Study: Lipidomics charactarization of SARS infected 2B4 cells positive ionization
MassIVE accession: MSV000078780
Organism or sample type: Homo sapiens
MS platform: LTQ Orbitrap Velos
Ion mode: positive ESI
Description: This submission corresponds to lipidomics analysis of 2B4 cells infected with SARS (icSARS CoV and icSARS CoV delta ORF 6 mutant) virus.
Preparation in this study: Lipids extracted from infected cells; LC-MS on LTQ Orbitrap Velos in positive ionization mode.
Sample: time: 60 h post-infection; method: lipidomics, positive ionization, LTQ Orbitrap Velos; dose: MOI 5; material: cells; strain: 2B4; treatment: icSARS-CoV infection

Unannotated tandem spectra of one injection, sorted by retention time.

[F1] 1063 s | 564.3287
DOMINANT: 421.1399. MINOR: 150.9674 547.3170. TRACE: 165.0435 209.0572 239.0313 283.0626 291.2005 327.0846 335.2091.

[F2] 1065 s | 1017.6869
DOMINANT: 184.0730. MINOR: 104.1068 496.3389. TRACE: 478.3293 504.3427 522.3533.

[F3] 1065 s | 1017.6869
DOMINANT: 496.3303 522.3414. MAJOR: 625.4705. MINOR: 478.3182 504.3340. TRACE: 510.3458 536.3715 679.3769 958.7125 999.5879.

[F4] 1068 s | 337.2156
DOMINANT: 281.1500. MAJOR: 201.0820 319.2400. MINOR: 309.2101. TRACE: 107.0658 149.0465 229.0975 279.1595 301.2444 320.2723.

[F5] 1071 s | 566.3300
DOMINANT: 153.0126. MAJOR: 121.0648. MINOR: 147.0803 151.0157 165.0910 247.2054 291.2318. TRACE: 93.0700 109.0229 152.0188.

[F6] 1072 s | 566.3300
DOMINANT: 423.1511. MINOR: 152.9477 549.3246. TRACE: 165.0358 209.0517 285.0513 291.1970 329.0892 335.2198 422.1931.

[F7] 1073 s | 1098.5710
DOMINANT: 703.4067 987.5550. MINOR: 419.1769 569.2939 853.5504. TRACE: 609.3808 813.3052 947.4222 1063.5068 1080.7097.

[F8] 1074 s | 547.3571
DOMINANT: 441.3587 471.3439. MAJOR: 396.3035 484.3599 530.3970. MINOR: 378.2433 383.3132 399.2583 413.2680 424.3369.

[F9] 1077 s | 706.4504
DOMINANT: 633.3580. MAJOR: 615.3665. MINOR: 184.0267 577.2883 688.4727 689.4592. TRACE: 521.3932 559.2997 670.2653 671.4836.

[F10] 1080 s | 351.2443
DOMINANT: 351.2435. MINOR: 295.1819 315.2285. TRACE: 233.1503 239.1194 245.1505 269.1272 281.1274 333.2198.

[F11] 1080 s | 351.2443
DOMINANT: 295.1425 315.2075. MAJOR: 333.2298. MINOR: 281.0826. TRACE: 226.1946 305.1881 309.1413 316.1969 323.1928 334.2614.

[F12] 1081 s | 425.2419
DOMINANT: 315.2284 351.2049. MINOR: 281.1271 425.2375. TRACE: 245.1511 252.2675 253.2713 355.1623 369.2048 389.2654.

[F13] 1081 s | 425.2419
DOMINANT: 351.1929. MINOR: 369.2129 389.2640 407.2850. TRACE: 322.3240 355.2505 365.2922 379.1926 406.2831 408.3148.

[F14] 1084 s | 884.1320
DOMINANT: 510.0904. MINOR: 339.9568 867.0700. TRACE: 482.0641 510.7598 528.0599.

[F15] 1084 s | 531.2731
DOMINANT: 389.3216. MAJOR: 387.2119 390.2769 411.1826 513.3549. MINOR: 119.0738 235.1265 307.0964 397.1833 514.3697.

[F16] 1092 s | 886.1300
DOMINANT: 340.0045. MAJOR: 341.9995. MINOR: 125.0959 341.0074. TRACE: 140.9273 211.2384 293.0692 585.2712 778.8906 871.8153.

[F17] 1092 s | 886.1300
DOMINANT: 510.1393 512.0818. MINOR: 339.9517 511.1079 869.2209. TRACE: 341.9981 528.0754 530.1176 867.6894 868.6088.

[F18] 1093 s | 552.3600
DOMINANT: 184.0731. MAJOR: 185.0768. MINOR: 120.9660 164.0080 186.0775 389.3044 411.2863 509.2628. TRACE: 124.9995 195.0025.

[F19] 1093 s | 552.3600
DOMINANT: 509.2660. MAJOR: 184.0306. MINOR: 185.0168 186.0180. TRACE: 163.9508 411.2927 429.3144 509.9284 534.3204 535.3427.

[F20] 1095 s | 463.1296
DOMINANT: 389.2274 407.1956 445.2873. MAJOR: 197.0758 420.3302 431.3436 435.3112. MINOR: 417.3218 427.2612 446.1779.

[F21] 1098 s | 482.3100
DOMINANT: 341.2871. MINOR: 339.2886 340.3054 464.3171 465.3922. TRACE: 283.1415 425.2881 426.2730 445.3415 463.4577.

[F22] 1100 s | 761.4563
DOMINANT: 184.0730. MAJOR: 354.1173. MINOR: 185.0766 502.1693. TRACE: 133.0857 149.0595 219.1735 410.1808 520.1838.

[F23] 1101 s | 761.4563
DOMINANT: 520.1703 576.2663. MAJOR: 632.2375. MINOR: 184.0289 502.1653 558.2331 575.5754 614.3038 744.5468. TRACE: 743.4857.

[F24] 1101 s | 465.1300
DOMINANT: 171.1376. MAJOR: 172.1411 353.2018 419.2675 429.2962. MINOR: 297.1239 367.2002 383.2915 391.1743 395.1958.

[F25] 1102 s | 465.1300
DOMINANT: 171.1112 448.3374. MAJOR: 172.0991 447.3260. MINOR: 271.2190 283.1251 391.1709 395.2525 409.2062. TRACE: 446.3804.

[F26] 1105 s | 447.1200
DOMINANT: 335.1765 391.2385. MINOR: 333.2392 346.2425 347.2218 347.2497 390.2313 411.2591. TRACE: 417.2957 428.3214.

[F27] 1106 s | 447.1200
DOMINANT: 391.2193. MAJOR: 431.0623. MINOR: 335.1405 387.1422 411.2531 417.2793 429.2537. TRACE: 346.2273 347.1906 428.2769.

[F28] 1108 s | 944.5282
DOMINANT: 833.5529 927.4307. MAJOR: 549.3248 684.5948 703.4872 793.5471 926.5861. MINOR: 815.5477 888.5835 909.7031.

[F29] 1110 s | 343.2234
DOMINANT: 315.2278 325.2154. MAJOR: 287.1324. MINOR: 240.1997 297.1863 307.2313 324.3285 326.6732. TRACE: 233.1269 286.1884.

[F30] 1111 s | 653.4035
DOMINANT: 391.1235 597.2895 635.3788. MAJOR: 335.0719 636.3195. MINOR: 183.9882 259.0846 377.1716 493.3090 529.3572.

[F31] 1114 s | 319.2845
DOMINANT: 151.0225. MINOR: 89.0768 133.0201 257.1675 301.1956. TRACE: 107.0222 109.0417 221.1654 249.1944 263.1336.

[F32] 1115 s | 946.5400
DOMINANT: 928.5441 929.2804. MAJOR: 686.6069. MINOR: 771.4743 859.5322 900.5372 902.9313 911.5823 915.7062 930.0732.

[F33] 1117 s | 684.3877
DOMINANT: 184.0731. MINOR: 359.0287. TRACE: 133.8819 234.1627 244.7841 301.7286 362.0845 398.3042 415.3894 570.2044.

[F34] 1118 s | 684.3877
DOMINANT: 667.3929. MINOR: 419.1807 429.0341 573.3387 666.5700. TRACE: 184.0105 341.0831 355.1235 493.1993 654.3884.

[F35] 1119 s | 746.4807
DOMINANT: 617.3147. MAJOR: 599.3189 655.3821 711.4484. MINOR: 183.9942 605.5475 673.3875 729.4814. TRACE: 561.2573 728.3016.

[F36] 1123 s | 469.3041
DOMINANT: 433.3275. MINOR: 333.2393 469.3049. TRACE: 363.2498 369.2168 403.3169 415.3172.

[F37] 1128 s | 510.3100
DOMINANT: 184.0731. MINOR: 104.1069 247.0962. TRACE: 185.0767 191.0334 248.0998 287.1642 341.1374 369.2906 492.3440.

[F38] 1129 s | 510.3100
DOMINANT: 369.2646. MAJOR: 184.0227 492.3543. MINOR: 367.2737 368.2780. TRACE: 185.0157 247.0724 453.3089 474.3311 493.3460.

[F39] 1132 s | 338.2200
DOMINANT: 282.1468. MAJOR: 281.1386 323.1868. MINOR: 303.2658 320.2461 321.2916. TRACE: 174.0872 302.2307 310.2407 319.2060.

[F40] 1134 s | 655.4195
DOMINANT: 637.3972. MINOR: 259.1152 581.3680 599.3682. TRACE: 184.0320 298.2834 519.2443 543.2222 625.5438 638.1943.

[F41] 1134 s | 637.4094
DOMINANT: 259.1631. MINOR: 581.3419. TRACE: 184.0457 188.0451 203.0869 219.1400 379.2365 419.2394.

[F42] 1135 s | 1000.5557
DOMINANT: 549.3251. MAJOR: 741.3975 759.4105 833.4997. MINOR: 475.2747 569.3632 793.3173 965.5663. TRACE: 265.1627 964.9136.

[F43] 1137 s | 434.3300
DOMINANT: 333.2395 434.3332. MINOR: 334.2425 363.2499. TRACE: 124.9997 184.0731 263.1614 364.2529 403.3171 415.3173.

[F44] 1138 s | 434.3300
DOMINANT: 333.2370. MAJOR: 334.2415 363.2589. MINOR: 364.2405 403.3364 415.3380 416.3304. TRACE: 328.3153 404.3334 417.2877.

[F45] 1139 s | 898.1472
DOMINANT: 524.1205. MINOR: 339.9670 542.0926. TRACE: 496.1687 881.0634.

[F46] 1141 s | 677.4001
DOMINANT: 617.4468 660.4474. MAJOR: 184.0104 659.3911. MINOR: 377.2204 399.2488 647.3847. TRACE: 604.4300.

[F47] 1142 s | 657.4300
DOMINANT: 639.3520. MAJOR: 640.2746. MINOR: 601.4747 627.5055 657.4369. TRACE: 299.3566 341.2715 597.4711 599.4446 611.5112.

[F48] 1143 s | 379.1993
DOMINANT: 323.1617. MAJOR: 347.1581 361.2383. MINOR: 343.2010 346.1887. TRACE: 195.1591 333.3035 351.1942 360.2655 362.1996.

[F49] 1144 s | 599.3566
DOMINANT: 582.2097. MAJOR: 581.3786. MINOR: 259.0869 313.1603 543.3579. TRACE: 339.1935 470.2483 563.4157 580.1891 590.5568.

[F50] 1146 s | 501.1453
DOMINANT: 431.3484. MAJOR: 349.2703. MINOR: 303.2285. TRACE: 127.1114 233.1502 304.2834 315.2290 340.0048 385.3072 465.2724.

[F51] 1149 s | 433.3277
DOMINANT: 333.2387. MAJOR: 363.2586 403.3227 415.3239. MINOR: 377.1888 401.1810. TRACE: 320.9504 322.8260 359.1631 416.2369.

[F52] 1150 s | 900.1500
DOMINANT: 524.0785 526.0944. MAJOR: 525.1003 883.1100. MINOR: 340.0291 342.0182 544.1039 882.2061. TRACE: 542.1758 640.4915.

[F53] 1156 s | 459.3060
DOMINANT: 383.2445. MAJOR: 366.2569 396.2530 403.1897 442.3054. MINOR: 290.1620 311.1558 325.1772 339.2061 441.2910.

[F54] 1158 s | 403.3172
DOMINANT: 333.1959. MAJOR: 315.1827. MINOR: 251.0869 347.1446 385.2014. TRACE: 143.0030 303.1833 321.1684 329.1660 343.2090.

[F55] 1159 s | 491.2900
DOMINANT: 435.2109. MAJOR: 221.1135 473.2621. MINOR: 193.1090 239.1051 417.1824 447.2928 455.2789. TRACE: 183.0715 421.2622.

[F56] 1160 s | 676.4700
DOMINANT: 184.0730. MAJOR: 119.0853. TRACE: 120.0889 161.0545 260.8581 373.2802 376.9975 405.6999 498.3432 580.8582.

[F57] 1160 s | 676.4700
DOMINANT: 603.3558 659.4019. MAJOR: 546.3097 547.2991 602.4650. MINOR: 184.0038 545.2973 564.2632 585.4519 641.4491.

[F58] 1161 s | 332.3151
DOMINANT: 122.0356 284.2647. MAJOR: 314.2820. TRACE: 244.1935 252.2282 261.2502 276.2202 285.2225 313.3520 315.2619.

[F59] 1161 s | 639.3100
DOMINANT: 219.1741 582.2459 583.2485. MAJOR: 526.1833 527.1860. MINOR: 393.0854 394.0891 525.1797 527.2996 583.3615.

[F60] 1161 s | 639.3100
DOMINANT: 582.3063. MAJOR: 583.2265. MINOR: 581.4467. TRACE: 525.2638 526.2624 527.3351.

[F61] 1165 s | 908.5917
DOMINANT: 890.4836 891.4795. MAJOR: 705.4100 808.7128 848.6933 872.3823. MINOR: 272.2234 823.2646 866.3344 873.5441.

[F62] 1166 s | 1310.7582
DOMINANT: 1310.7505. MAJOR: 1274.6545 1292.7057. MINOR: 858.5496 1024.4072 1204.9590 1267.4630 1280.9503 1293.6400 1294.3446.

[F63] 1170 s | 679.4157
DOMINANT: 662.4568. MAJOR: 401.2083 661.4802. MINOR: 183.9540 649.4490.

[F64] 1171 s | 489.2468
DOMINANT: 433.1729. MAJOR: 471.2702. MINOR: 415.1823 453.2739. TRACE: 201.1555 359.1185 400.2643 401.0772 443.4636 472.2881.

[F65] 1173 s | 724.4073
DOMINANT: 364.2028 706.4384. MAJOR: 637.3359 694.4564 707.5068. MINOR: 361.3297 626.5667 668.4689 689.3958 690.5323.

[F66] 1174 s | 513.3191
DOMINANT: 209.0673. MAJOR: 265.1383 341.1314 457.2364 495.3612 496.3132. MINOR: 191.0486 415.2471 469.3185 494.3651.

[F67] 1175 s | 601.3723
DOMINANT: 571.3403. MINOR: 351.2333 545.3360 583.4126 584.3145. TRACE: 341.2803 527.3864 529.4612 565.4329 592.8803.

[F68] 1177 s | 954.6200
DOMINANT: 936.5952. MAJOR: 869.5791 898.6832 918.3963. MINOR: 580.2001 694.5505 907.8064 910.7085 919.5144 937.6791.

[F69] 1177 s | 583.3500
DOMINANT: 219.1741. MAJOR: 527.1859. MINOR: 163.1116 338.0267 339.0280 394.0890 395.0912 471.1230 526.1834 527.2999.

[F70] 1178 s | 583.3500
DOMINANT: 219.1341 527.2065. MINOR: 526.2223. TRACE: 203.0994 219.9169 454.0921 471.1752 510.1053 527.8142 566.3350.

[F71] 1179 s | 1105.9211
DOMINANT: 1088.7015. MAJOR: 468.3643 706.6163 853.7786 856.5593 1042.7335 1049.7241 1087.5945 1092.8824. MINOR: 608.5801.

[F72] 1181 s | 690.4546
DOMINANT: 561.2773 617.3138. MINOR: 505.3229 543.3800 599.3779 673.3823 681.5721. TRACE: 569.2712 655.5405 672.3951.

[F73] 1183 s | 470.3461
DOMINANT: 452.3417. MAJOR: 270.2580. MINOR: 414.0932. TRACE: 288.2063 316.2954 413.1527 415.1429 432.3228 451.4665 453.3479.

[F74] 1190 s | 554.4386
DOMINANT: 372.2141. MINOR: 295.1535 536.4974 554.4395. TRACE: 324.2098 354.1999 413.2747 510.4164 537.3859.

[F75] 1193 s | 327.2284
DOMINANT: 309.1984. MAJOR: 251.0603 271.1165. MINOR: 281.1250 284.1873 285.1495 299.2771. TRACE: 211.1709 253.1376 308.2509.

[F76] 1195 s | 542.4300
DOMINANT: 282.1379 359.2023. MAJOR: 195.0810 281.1354 358.1961 360.1978. MINOR: 196.0943 283.1465 524.4313 525.3354.

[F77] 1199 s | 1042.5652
DOMINANT: 777.4237. MAJOR: 493.2609. MINOR: 289.1268 573.3947 857.4379. TRACE: 737.3309 741.4119 909.5464 927.5786 1025.6459.

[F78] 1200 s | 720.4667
DOMINANT: 637.4333 655.3783. MAJOR: 183.9810 702.3556. MINOR: 259.1615 543.3323 581.4343 599.3641 684.4272 703.3940.

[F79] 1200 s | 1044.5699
DOMINANT: 779.4341. MAJOR: 494.2534 778.4445. MINOR: 289.1512 493.3064 495.2525 575.3785 859.5270 1026.6079 1027.6095.

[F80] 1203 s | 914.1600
DOMINANT: 538.1987 540.1276. MINOR: 340.0010 539.1900 897.0867. TRACE: 341.9517 512.2301 556.1022 557.2014 558.1724.

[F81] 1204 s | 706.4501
DOMINANT: 577.2690. MINOR: 184.0699 521.2734 559.3792 688.5039 689.4929. TRACE: 615.4521 633.4243 670.4243 671.3818.

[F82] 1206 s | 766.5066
DOMINANT: 177.0187. MAJOR: 749.4960. MINOR: 291.1625 625.5239 706.5092 748.4160. TRACE: 221.0465 309.1094 679.5557 731.5219.

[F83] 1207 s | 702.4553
DOMINANT: 184.0730 295.1170 443.1689. MAJOR: 519.3640. MINOR: 219.1744 351.1794 415.1754 499.2326 555.2890. TRACE: 643.3618.

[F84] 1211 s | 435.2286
DOMINANT: 379.1473. MINOR: 323.1010 361.1600 417.2328. TRACE: 193.1292 305.0913 343.1630 379.7495 389.2503 399.2671.

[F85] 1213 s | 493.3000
DOMINANT: 437.2365. MAJOR: 184.0328 436.2426. TRACE: 324.1588 380.1476 381.1670 418.2360 419.2167 435.2415 475.3027.

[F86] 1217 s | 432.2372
DOMINANT: 249.1454 349.2339. MAJOR: 270.2786 331.2235 350.2366. MINOR: 98.9841 271.2819 279.1558 333.2390 403.3168.

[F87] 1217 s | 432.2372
DOMINANT: 415.2310. MAJOR: 289.1057 414.2957. MINOR: 270.2356 273.1862 320.8883 349.2096 361.3290 376.1919 413.3979.

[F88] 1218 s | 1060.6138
DOMINANT: 819.5713 833.4983. MAJOR: 549.3758. MINOR: 535.3690 777.4684 1043.6218. TRACE: 265.1562 493.3210 741.5300 1042.7360.

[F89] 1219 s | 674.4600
DOMINANT: 545.2439 601.4016 656.3970 657.4362. MAJOR: 184.0262 639.5118. MINOR: 475.2690 583.4984 600.7538 615.4482.

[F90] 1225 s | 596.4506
DOMINANT: 337.1866. MAJOR: 414.2456. MINOR: 281.1207 578.3771. TRACE: 141.0014 237.0853 293.1424 338.1855 455.3609 579.3763.

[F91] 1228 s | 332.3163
DOMINANT: 122.0271 284.2592 314.2545. MINOR: 240.2492 313.2852. TRACE: 74.1069 271.3286 276.1398 296.3034 315.1254.

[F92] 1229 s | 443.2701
DOMINANT: 387.2127. MAJOR: 425.2993. MINOR: 288.2545. TRACE: 270.2739 373.1936 386.2325 388.1886 397.3098 424.3622 426.3400.

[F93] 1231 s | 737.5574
DOMINANT: 719.4641. MAJOR: 263.2504 639.4909 720.4916. MINOR: 495.4489 552.4995 681.4815 693.5521 694.6398 701.4426.

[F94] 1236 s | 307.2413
DOMINANT: 251.0958. MAJOR: 201.1473. MINOR: 145.0306 195.0777. TRACE: 223.1670 237.2138 249.1518 271.2703 289.2109 290.2233.

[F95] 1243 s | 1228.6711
DOMINANT: 833.5203 987.5332 1117.6285. MAJOR: 549.3341 703.3915. MINOR: 419.1915 853.4990 1077.5227. TRACE: 569.3864 609.4816.

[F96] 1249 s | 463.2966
DOMINANT: 407.2278. MAJOR: 389.2241 445.2643. TRACE: 333.1386 351.1400 417.3632 435.3279 445.9386.

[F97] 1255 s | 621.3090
DOMINANT: 565.2720. MINOR: 566.2567. TRACE: 415.1433 603.4462.

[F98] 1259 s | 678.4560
DOMINANT: 177.0318. MINOR: 184.0057 661.4619. TRACE: 221.0797 291.1685 309.2087 335.2421 618.4636 660.5156.

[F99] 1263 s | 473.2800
DOMINANT: 389.1900. MINOR: 311.1224 417.2094 455.2735. TRACE: 151.0876 163.0836 323.1011 365.1871 389.8326 399.1879.

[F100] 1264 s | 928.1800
DOMINANT: 552.1544 554.1323. MINOR: 339.9768 553.1587 572.1649 911.0328. TRACE: 341.9922 570.1555 571.2868 667.5621.
